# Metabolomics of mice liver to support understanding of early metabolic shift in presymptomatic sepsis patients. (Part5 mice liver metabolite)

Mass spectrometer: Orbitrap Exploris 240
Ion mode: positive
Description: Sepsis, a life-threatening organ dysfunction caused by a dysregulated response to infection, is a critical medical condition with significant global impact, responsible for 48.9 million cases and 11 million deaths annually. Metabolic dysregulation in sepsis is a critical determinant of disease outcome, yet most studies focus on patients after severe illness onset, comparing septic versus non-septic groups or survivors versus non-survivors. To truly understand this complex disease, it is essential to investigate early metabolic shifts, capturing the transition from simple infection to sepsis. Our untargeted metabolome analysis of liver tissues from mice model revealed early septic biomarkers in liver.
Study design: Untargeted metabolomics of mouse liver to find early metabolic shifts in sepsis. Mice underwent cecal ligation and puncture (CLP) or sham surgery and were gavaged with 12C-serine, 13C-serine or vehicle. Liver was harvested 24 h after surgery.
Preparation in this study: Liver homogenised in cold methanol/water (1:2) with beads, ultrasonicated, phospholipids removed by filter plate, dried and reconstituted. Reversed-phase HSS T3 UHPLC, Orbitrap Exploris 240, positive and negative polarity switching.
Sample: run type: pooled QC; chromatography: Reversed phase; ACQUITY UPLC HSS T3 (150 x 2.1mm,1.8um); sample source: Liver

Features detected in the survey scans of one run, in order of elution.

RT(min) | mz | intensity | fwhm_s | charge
5.90 | 589.260 | 2.6e5 | 3 | 2
5.90 | 417.246 | 2.3e5 | 3 | -
5.90 | 556.345 | 2.1e5 | 3 | -
5.90 | 515.643 | 2.0e5 | 3 | 3
5.90 | 359.229 | 1.5e5 | 2 | -
5.90 | 365.221 | 1.2e5 | 4 | -
5.91 | 314.716 | 8.6e5 | 3 | 2
5.91 | 281.099 | 5.9e5 | 3 | -
5.91 | 347.193 | 5.8e5 | 3 | -
5.91 | 369.175 | 5.7e5 | 3 | -
5.91 | 333.192 | 4.1e5 | 3 | -
5.91 | 269.159 | 3.6e5 | 3 | -
5.91 | 331.198 | 3.5e5 | 3 | -
5.91 | 482.245 | 1.9e5 | 5 | 2
5.91 | 565.334 | 1.6e5 | 3 | -
5.91 | 516.212 | 1.5e5 | 3 | 1
5.91 | 353.180 | 1.2e5 | 2 | -
5.91 | 505.620 | 1.2e5 | 3 | -
5.92 | 308.197 | 8.2e5 | 3 | -
5.92 | 253.128 | 6.7e5 | 3 | -
5.92 | 437.251 | 4.1e5 | 3 | -
5.92 | 350.171 | 3.0e5 | 3 | -
5.92 | 373.281 | 1.8e5 | 4 | -
5.92 | 437.200 | 1.7e5 | 3 | -
5.92 | 270.155 | 1.7e5 | 3 | -
5.92 | 650.315 | 1.6e5 | 3 | -
5.92 | 451.258 | 1.3e5 | 4 | -
5.93 | 242.666 | 5.2e5 | 3 | -
5.93 | 499.252 | 2.7e5 | 3 | -
5.93 | 370.214 | 2.5e5 | 3 | -
5.93 | 487.782 | 2.3e5 | 3 | 2
5.93 | 276.180 | 2.3e5 | 3 | -
5.93 | 258.170 | 2.0e5 | 3 | -
5.93 | 85.065 | 1.7e5 | 3 | -
5.93 | 462.933 | 1.6e5 | 3 | 3
5.93 | 509.954 | 1.6e5 | 3 | -
5.93 | 279.137 | 1.6e5 | 4 | -
5.93 | 693.897 | 1.4e5 | 3 | -
5.94 | 344.211 | 9.3e5 | 3 | 2
5.94 | 386.213 | 3.5e5 | 3 | -
